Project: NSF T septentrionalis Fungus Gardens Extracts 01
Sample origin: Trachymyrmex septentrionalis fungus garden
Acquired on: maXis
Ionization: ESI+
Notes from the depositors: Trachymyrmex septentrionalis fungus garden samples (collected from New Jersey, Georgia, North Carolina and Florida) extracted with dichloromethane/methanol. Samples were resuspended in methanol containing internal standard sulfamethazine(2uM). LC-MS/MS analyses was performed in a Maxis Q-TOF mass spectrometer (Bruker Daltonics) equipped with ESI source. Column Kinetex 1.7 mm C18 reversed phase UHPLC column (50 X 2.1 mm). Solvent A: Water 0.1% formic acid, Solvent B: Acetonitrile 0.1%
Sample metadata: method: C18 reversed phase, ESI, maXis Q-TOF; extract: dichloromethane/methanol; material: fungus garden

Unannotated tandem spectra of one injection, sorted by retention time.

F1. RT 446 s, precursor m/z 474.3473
# big peaks, 20-100%
295.1731, 277.1621
# mid-size peaks, 5-20%
471.3243, 471.2630, 441.2229, 431.1308, 425.2845, 413.2092, 396.2949, 393.2033, 390.0655, 385.2440, 375.1787, 349.2709, 327.0506, 297.1809, 296.1687, 292.9953, 279.1716, 256.1069, 247.0089, 211.1321, 211.0572, 208.8689, 200.0547
# small peaks, 0-5%
472.2271, 459.2926, 444.3222, 437.3006, 398.2214, 307.1044, 300.1490, 278.1624, 263.1349, 201.1331

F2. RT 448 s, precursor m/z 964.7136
# big peaks, 20-100%
964.7071, 961.5464, 938.5312, 922.0010, 849.3969, 782.5749, 778.8944, 773.4252, 695.3458, 684.6343, 641.5541, 632.4374, 631.8254, 613.2473, 580.3163, 574.9288, 538.2404, 518.7667, 503.3295, 487.9283, 463.0673, 453.0789, 435.7786, 405.2831, 400.6900, 390.2381, 367.2832, 347.1029, 345.2587, 320.2774, 295.2696, 291.2172, 282.0687, 251.1860, 233.1771, 175.1417

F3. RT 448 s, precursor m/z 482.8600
# big peaks, 20-100%
481.2896, 447.2912, 389.2433, 230.0746
# mid-size peaks, 5-20%
448.3564, 448.1533, 445.2765, 444.3239, 443.1678, 427.9816, 399.1855, 397.1632, 391.2443, 386.7185, 377.3131, 375.1924, 372.8125, 369.2021, 352.1805, 335.1630, 335.0850, 331.2140, 328.8807, 323.2404, 312.1775, 299.0621, 277.1851, 273.1632, 271.2016, 253.1942, 248.1629, 239.1453, 231.1624, 210.1136, 193.0793, 191.1455

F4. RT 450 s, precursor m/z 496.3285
# big peaks, 20-100%
496.3276
# mid-size peaks, 5-20%
494.4407, 493.2864, 487.3199, 483.2442, 481.1009, 480.3404, 479.2345, 466.9859, 461.8000, 423.2516, 395.2502, 393.9223, 389.2582, 369.7981, 360.2159, 348.1718, 339.7167, 331.2143, 330.2342, 314.0237, 313.1918, 310.1927, 305.1826, 283.2613, 281.1720, 276.1666, 235.0285, 209.0938, 193.0955, 192.0321, 184.0709
# small peaks, 0-5%
471.1697, 440.1415, 347.1703, 255.1530

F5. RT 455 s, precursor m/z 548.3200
# big peaks, 20-100%
548.3234, 489.2948, 488.2953, 428.2794, 377.1773, 376.1750, 312.1783, 252.1592, 234.1509, 207.1375
# mid-size peaks, 5-20%
546.4888, 545.3574, 505.3723, 477.2699, 475.0385, 474.3102, 469.2974, 446.2796, 444.2567, 439.1858, 436.2063, 409.1776, 401.1207, 376.2420, 369.1912, 361.2525, 359.1949, 347.2084, 341.1680, 313.1797, 300.1137, 294.1717, 272.1619, 234.1139, 208.1411, 196.0958

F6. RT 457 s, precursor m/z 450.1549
# big peaks, 20-100%
450.1584, 395.1038, 394.0948, 317.0863, 316.0814, 260.0244
# mid-size peaks, 5-20%
447.3097, 376.1789, 365.2277, 359.1962, 357.1566, 356.1282, 354.2567, 336.1509, 333.2745, 318.0789, 283.1746, 269.1530, 265.1620, 264.1504, 241.1218, 235.1106, 228.1147, 227.1052, 223.1057, 215.1772, 214.0943, 212.0823, 209.0962, 208.0242, 203.1409, 199.0780, 196.1437, 189.1629, 189.1248, 188.1510

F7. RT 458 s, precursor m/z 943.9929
# big peaks, 20-100%
643.4050, 377.1964, 359.1879, 341.1721
# mid-size peaks, 5-20%
943.9973, 907.2424, 884.4626, 830.3618, 825.4308, 740.6415, 718.3297, 712.4346, 692.7593, 684.6664, 682.6367, 672.9915, 650.9211, 647.6368, 644.3947, 643.0145, 623.4830, 606.1356, 602.9366, 544.6299, 530.0614, 485.9487, 476.1150, 378.2032, 368.2340, 353.1438, 341.2967, 310.2905, 297.2837, 296.2875, 249.9346, 232.1252

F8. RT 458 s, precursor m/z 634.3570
# big peaks, 20-100%
634.3611, 575.3417, 574.3305, 514.3157, 320.1985, 309.2760, 278.1722, 261.1611, 260.1608
# mid-size peaks, 5-20%
631.4639, 596.3575, 595.8770, 531.8979, 511.6106, 477.2390, 462.2064, 435.2003, 420.1577, 399.1905, 395.2865, 380.1966, 377.2154, 361.1930, 342.1832, 331.2169, 330.1011, 325.2061, 321.1886, 317.1343, 313.2436, 271.1927, 235.2027, 234.1862, 232.8504, 221.1376, 215.1439

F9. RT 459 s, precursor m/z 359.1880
# big peaks, 20-100%
359.1903, 341.1761
# mid-size peaks, 5-20%
357.2828, 343.2108, 342.2372, 335.1566, 327.1662, 325.1962, 269.1014, 230.9547, 228.1210, 227.1400, 223.1268, 215.1868, 191.0722, 175.0667

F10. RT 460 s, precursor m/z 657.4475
# big peaks, 20-100%
375.1577, 325.2131
# mid-size peaks, 5-20%
376.1726, 357.1428, 355.2290, 327.2382, 326.2152
# small peaks, 0-5%
578.3167, 509.2039, 473.3194, 468.3195, 464.2441, 455.1315, 435.2321, 413.2643, 407.2359, 374.1965, 374.1668, 356.2332, 342.1823, 337.2736, 333.1799, 327.2136, 315.1666, 312.1474, 309.2793, 308.6814, 307.2247, 303.2536, 283.2622, 282.2361, 274.2502, 257.2260, 233.1908, 202.1626, 188.1841

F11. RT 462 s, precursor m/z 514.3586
# big peaks, 20-100%
512.3134, 512.2133, 506.3514, 505.3313, 503.3182, 447.2940, 429.2804, 390.2493, 389.2489, 371.2396, 331.2147, 329.1915, 313.1967
# mid-size peaks, 5-20%
511.2101, 487.3197, 481.1926, 469.3484, 453.3548, 450.2866, 448.2954, 425.3096, 400.2768, 391.2697, 378.1995, 333.0355, 325.2212, 284.1539, 267.1845, 255.1571, 201.1576, 197.1161, 195.1488

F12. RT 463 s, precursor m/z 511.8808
# big peaks, 20-100%
509.2789, 505.3388, 447.2917, 389.2492, 377.2041, 371.2399
# mid-size peaks, 5-20%
508.2725, 506.3717, 506.3291, 503.3386, 483.2876, 448.3128, 445.2686, 430.2788, 429.2899, 426.9887, 414.8953, 391.2367, 391.1337, 390.2519, 379.2041, 359.1950, 337.1743, 331.2118, 317.1789, 313.2013, 295.1054, 291.2148, 279.1308, 273.1629, 271.1417, 244.9650, 233.1735, 198.1312, 173.1236

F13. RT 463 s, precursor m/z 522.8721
# big peaks, 20-100%
521.3198, 505.3333, 448.3015, 447.2905, 445.2832, 425.3114, 389.2529, 371.2371, 331.2116, 314.1958, 313.2033
# mid-size peaks, 5-20%
506.3389, 504.3267, 504.2422, 493.0504, 485.2834, 482.3519, 457.2306, 442.3058, 420.1825, 411.2635, 395.4837, 387.2258, 323.1118, 319.1686, 291.2106, 281.1112, 273.1670, 257.9707, 230.1669, 205.1194

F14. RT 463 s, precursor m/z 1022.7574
# big peaks, 20-100%
1020.5315, 968.3546, 966.5354, 964.0618, 959.5709, 863.4313, 805.5561, 748.8281, 745.2770, 696.1923, 674.6765, 595.1752, 583.2021, 565.3414, 561.0777, 545.1871, 535.0169, 515.2910, 512.2858, 507.2844, 503.3020, 498.2951, 457.0941, 450.1526, 421.2257, 374.1937, 370.2408, 333.1212, 322.3145, 304.0908, 291.2138, 273.2025, 234.1721, 233.1707, 184.0722, 175.1359

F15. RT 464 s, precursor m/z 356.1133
# big peaks, 20-100%
356.1143, 322.1257, 300.0538, 266.0605, 189.1260
# mid-size peaks, 5-20%
354.2776, 336.2026, 323.1284, 302.0566, 301.0551, 287.1097, 248.0520, 207.0828, 190.1348
# small peaks, 0-5%
354.3181, 341.2069, 324.1284, 309.1175, 308.1123, 299.1578, 298.2005, 297.1096, 296.0964, 295.0990, 279.1023, 267.0543, 265.0560, 263.1283, 255.0571, 254.0590, 242.0616, 207.0144, 206.0092, 202.0644, 193.0629, 169.1020

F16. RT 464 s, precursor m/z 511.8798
# big peaks, 20-100%
505.3385, 504.3422, 448.3013, 447.2895, 389.2462, 331.2065, 313.1996
# mid-size peaks, 5-20%
510.3793, 510.2671, 509.3022, 509.2629, 508.2744, 506.3394, 503.3248, 494.9838, 487.3147, 475.0992, 456.3286, 436.8336, 417.1467, 387.2427, 371.2058, 370.1298, 367.2628, 358.1358, 353.2008, 346.2725, 332.2174, 325.2133, 314.2028, 239.1677, 233.1614, 217.1365, 203.1807, 194.1402

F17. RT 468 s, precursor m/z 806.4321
# big peaks, 20-100%
806.4304, 623.5078
# mid-size peaks, 5-20%
751.5378, 751.4022, 749.5100, 749.3630, 748.4949, 748.0237, 747.5251, 747.4280, 747.3917, 746.4346, 746.4005, 739.0346, 634.2876, 625.5045, 624.5100, 601.5037, 598.5612, 552.2720, 534.9313, 521.2487, 507.2697, 437.2121, 416.2419, 390.2292, 378.1991, 372.2266, 369.2763, 360.2977, 325.1795, 317.1925, 312.2062, 256.9742, 216.1316, 197.1359

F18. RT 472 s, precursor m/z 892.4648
# big peaks, 20-100%
892.4651, 832.4477
# mid-size peaks, 5-20%
838.1080, 837.4111, 835.5045, 833.4630, 831.4293, 795.0010, 789.0388, 718.2975, 717.3944, 684.5674, 681.3737, 666.6209, 595.2705, 588.1384, 578.2370, 536.2973, 522.9982, 515.2358, 507.1063, 484.7616, 476.4462, 474.7032, 455.2639, 437.2352, 417.1828, 416.2204, 396.2227, 366.2072, 350.1811, 345.1987, 342.8175, 325.2117, 324.2133, 308.7542

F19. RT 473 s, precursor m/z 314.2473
# big peaks, 20-100%
314.2468, 189.1163
# mid-size peaks, 5-20%
312.3207, 301.2233, 256.1715, 244.1611, 216.1431, 200.1201, 193.0793, 180.1484
# small peaks, 0-5%
239.1781

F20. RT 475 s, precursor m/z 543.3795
# big peaks, 20-100%
541.3085, 505.3402, 448.2990, 447.2969, 445.2776, 389.2502, 331.2148, 313.1916
# mid-size peaks, 5-20%
529.2093, 506.3552, 505.3862, 481.2333, 479.2677, 449.3011, 445.0415, 442.5107, 437.0863, 430.2857, 429.2802, 425.3058, 378.2298, 371.2245, 332.2332, 311.2959, 302.6785, 296.1491, 283.1702, 273.1720, 255.1555, 200.1258

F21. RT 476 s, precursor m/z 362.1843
# big peaks, 20-100%
362.1812, 360.3580, 331.0625, 321.1279, 307.1761, 305.1010, 303.2340, 303.1127, 298.1555, 285.2194, 285.1107, 262.2634, 258.2271, 257.1208, 248.1137, 221.0412, 207.0819
# mid-size peaks, 5-20%
333.0793, 320.0400, 305.2458, 286.1060, 271.0809, 267.0874, 257.9660, 185.0187

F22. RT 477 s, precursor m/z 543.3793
# big peaks, 20-100%
506.3422, 505.3343, 503.3195, 447.2939, 429.2804, 389.2501, 371.2390, 331.2104, 255.1557
# mid-size peaks, 5-20%
528.4326, 519.8116, 507.3492, 504.3420, 488.3143, 469.0523, 461.7883, 448.2977, 445.2764, 439.1076, 437.2876, 431.1910, 391.2622, 390.2539, 367.2599, 313.2036, 312.2945, 309.1660, 261.1502, 256.1530, 242.2786, 233.1771

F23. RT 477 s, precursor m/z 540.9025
# big peaks, 20-100%
506.3614, 505.3420, 447.2939, 389.2490, 233.1793
# mid-size peaks, 5-20%
538.3937, 538.3510, 503.3248, 482.2894, 480.7998, 470.3120, 448.2921, 445.2714, 434.0020, 372.2408, 371.2445, 362.1729, 332.2057, 331.2055, 314.1864, 313.1991, 309.2190, 265.0662, 262.1511, 256.1501, 255.1567, 251.1892, 245.1193, 227.0593, 199.0961, 197.1155

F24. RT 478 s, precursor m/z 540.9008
# big peaks, 20-100%
505.3359, 447.2946, 389.2510, 313.1982
# mid-size peaks, 5-20%
538.2352, 535.1469, 506.3387, 503.3270, 487.3286, 481.2863, 463.3216, 449.2993, 445.2794, 429.2814, 414.4738, 387.2282, 371.2423, 351.2339, 350.1950, 331.2118, 325.2116, 315.2020, 309.2285, 283.0258, 282.2777, 280.1496, 273.1717, 262.9249, 255.1589, 251.1859, 233.1686, 228.1422, 228.0659, 177.0983

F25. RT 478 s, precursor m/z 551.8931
# big peaks, 20-100%
549.2198, 506.3792, 505.3377, 497.2846, 487.3250, 448.3318, 448.2883, 447.2905, 445.2707, 390.2605, 389.2521, 371.2492, 340.3228, 331.2096, 310.1883, 281.1709
# mid-size peaks, 5-20%
550.2316, 549.2894, 449.2883, 387.1372, 332.2170, 321.1869, 313.1898, 311.2964, 267.1818, 254.8211, 233.1686, 231.1455, 225.0895, 204.1502

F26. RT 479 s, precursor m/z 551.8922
# big peaks, 20-100%
545.3611, 505.3358, 487.3219, 447.2959, 390.2541, 389.2465, 340.3240, 331.2106, 233.1806, 175.1319
# mid-size peaks, 5-20%
507.3552, 506.3399, 504.3382, 503.3127, 491.3259, 476.1303, 472.2653, 450.5023, 445.2670, 429.7047, 429.2764, 425.2179, 397.7493, 391.2462, 367.2207, 348.1746, 347.1303, 344.1517, 341.3287, 332.2179, 329.1891, 323.2711, 313.1946, 260.0585, 234.1745, 179.1060

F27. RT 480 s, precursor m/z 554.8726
# big peaks, 20-100%
554.8730, 340.3203
# mid-size peaks, 5-20%
447.2947
# small peaks, 0-5%
553.2410, 552.4961, 552.3663, 551.8673, 551.3746, 545.3661, 505.3529, 503.3202, 497.2785, 497.2154, 448.2915, 436.2146, 433.2739, 391.2497, 390.3297, 389.2543, 387.2434, 375.3114, 365.1530, 355.0677, 342.3311, 341.3327, 335.2389, 332.2275, 331.2152, 321.2238, 311.2900, 307.2550, 289.2528, 284.2621, 281.1893, 271.1561, 251.1333

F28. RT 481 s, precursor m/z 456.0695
# big peaks, 20-100%
315.2287, 290.0877, 289.0830, 272.0586, 255.0986, 219.2133, 207.0018, 179.9926
# mid-size peaks, 5-20%
376.3076, 315.0759, 312.9877, 291.0862, 273.0594, 269.0329, 256.0988, 245.1570, 243.1302, 233.1499, 227.1419, 217.1980, 208.9999, 208.0060, 201.1625, 199.1474, 199.1143, 195.1204, 195.0101, 194.0181, 193.0002, 191.9918, 191.1056, 189.1600, 184.0701, 182.0157, 181.0015, 171.1407

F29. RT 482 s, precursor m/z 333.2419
# big peaks, 20-100%
224.1304
# mid-size peaks, 5-20%
331.2871, 305.0201, 301.1830, 259.1716, 234.1951, 227.1377, 209.0062, 191.1071

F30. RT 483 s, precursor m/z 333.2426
# big peaks, 20-100%
224.1272
# mid-size peaks, 5-20%
273.1464, 254.1634, 227.2419, 223.1457, 221.2071, 218.8666, 217.1582, 217.1289, 201.1228, 192.1056, 177.0883, 175.1133, 159.1061

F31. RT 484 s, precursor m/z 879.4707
# big peaks, 20-100%
879.4700
# mid-size peaks, 5-20%
481.2955, 451.3211
# small peaks, 0-5%
876.5941, 860.4978, 843.4283, 841.9745, 828.7125, 818.5257, 810.4966, 765.6871, 743.3637, 672.2542, 666.4353, 592.1873, 575.6289, 552.5078, 505.3434, 502.3347, 501.2917, 481.2421, 469.3260, 461.2609, 454.2793, 453.3059, 452.3124, 434.3004, 385.2417, 373.2553, 313.2719, 292.1302, 288.2026, 286.9908, 283.0206, 255.1604, 184.0734

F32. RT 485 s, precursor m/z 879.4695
# big peaks, 20-100%
879.4705, 452.3217, 451.3193
# mid-size peaks, 5-20%
453.3216
# small peaks, 0-5%
470.3268, 469.3277, 452.3950, 449.2905

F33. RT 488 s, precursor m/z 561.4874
# big peaks, 20-100%
561.4908, 543.4747, 343.1966, 307.2603, 263.2375, 246.2278, 245.2261, 239.1413
# mid-size peaks, 5-20%
544.4782, 526.4816, 525.4616, 477.4008, 455.4352, 441.3813, 433.3843, 403.3410, 393.2018, 362.2747, 343.2252, 337.2129, 332.2860, 332.2551, 325.2145, 311.2380, 272.0367, 237.1318, 223.1682, 221.2288, 221.1873, 219.2064, 211.1656, 211.0289, 203.1761, 193.1580, 178.1702, 175.1459

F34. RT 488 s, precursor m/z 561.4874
# big peaks, 20-100%
561.4927, 543.4792, 526.4583, 445.3670, 441.3693, 405.3755, 335.2957, 321.2693, 307.2599, 264.2371, 263.2397, 246.2311, 245.2303, 219.2086, 193.1621, 189.1636, 175.1471
# mid-size peaks, 5-20%
521.2766, 498.2962, 419.4038, 406.3774, 385.3062, 345.3488, 343.1813, 340.2074, 330.2865, 304.1819, 295.2616, 279.2317, 278.2562, 265.2383, 239.1454, 235.2408, 211.1658, 209.1514, 181.1520

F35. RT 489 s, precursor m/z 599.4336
# big peaks, 20-100%
337.2048
# mid-size peaks, 5-20%
355.2144, 338.2082, 320.1985, 319.1918, 312.1458, 247.1304
# small peaks, 0-5%
597.3350, 556.2794, 541.3276, 535.3724, 525.2798, 485.3321, 476.3568, 463.2797, 449.3131, 424.2716, 424.2284, 413.3248, 368.2026, 364.2139, 339.2308, 339.2083, 337.1026, 325.2068, 325.0472, 322.2305, 321.2259, 299.1127, 289.0279, 285.0962, 273.1232, 257.0280, 254.0990, 241.1568, 185.1072

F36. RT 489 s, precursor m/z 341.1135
# big peaks, 20-100%
259.0363
# mid-size peaks, 5-20%
261.0278, 260.0404, 242.1983, 241.1938, 226.0560
# small peaks, 0-5%
309.1379, 266.1237, 265.1560, 253.0706, 242.0160, 228.0499, 227.0566, 213.1259, 208.0997, 207.1023, 206.0997, 201.0422, 200.0271, 185.1319, 175.1359

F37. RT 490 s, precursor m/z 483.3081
# big peaks, 20-100%
483.3063, 357.2404
# mid-size peaks, 5-20%
358.2416
# small peaks, 0-5%
461.2020, 449.2773, 448.3036, 447.2874, 446.1436, 438.2466, 429.2820, 424.2921, 380.2613, 377.2542, 360.2503, 359.2520, 337.2254, 318.2724, 308.1838, 301.0596, 284.1303, 236.0809, 217.1629, 191.1296, 190.1025

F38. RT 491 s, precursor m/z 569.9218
# big peaks, 20-100%
563.3854, 506.3256, 505.3357, 447.2911, 429.2859, 389.2482, 371.2385, 368.3508, 331.2060, 313.1965, 291.1540, 266.1389, 255.1573
# mid-size peaks, 5-20%
568.4012, 567.4311, 564.3818, 561.3771, 491.2741, 488.3321, 448.3003, 444.7614, 423.2694, 404.2510, 402.2548, 394.3680, 390.2528, 370.3921, 369.3471, 367.2647, 363.2109, 358.2035, 291.2136, 253.1663, 251.1836, 231.1636, 175.1348

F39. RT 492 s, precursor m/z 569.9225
# big peaks, 20-100%
563.3809, 506.3360, 505.3349, 447.2916, 429.2778, 390.2576, 389.2509, 369.3512, 368.3524, 331.2088, 266.1420, 255.1511, 233.1778
# mid-size peaks, 5-20%
568.3901, 567.3926, 564.3793, 561.3593, 561.0410, 509.9883, 503.3432, 503.3175, 491.1351, 448.3049, 446.2764, 445.2730, 387.2327, 371.2469, 370.3532, 328.3263, 313.1996, 311.2982, 309.2250, 292.2304, 291.2151, 197.1143, 187.1124

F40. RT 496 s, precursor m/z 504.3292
# big peaks, 20-100%
504.3254, 450.1554, 392.2036, 300.0544, 236.1266, 197.0818
# mid-size peaks, 5-20%
477.3107, 464.2790, 463.2845, 447.3108, 445.2959, 413.1327, 411.2510, 394.0920, 388.2421, 339.2265, 332.1836, 319.1931, 309.1300, 301.0447, 276.1148, 254.1401, 249.1055, 247.2113, 246.1545, 239.1765, 227.1142, 226.1379, 223.1366, 210.1418, 209.1352, 208.1376, 199.1093
# small peaks, 0-5%
393.1965, 334.1130, 237.1171
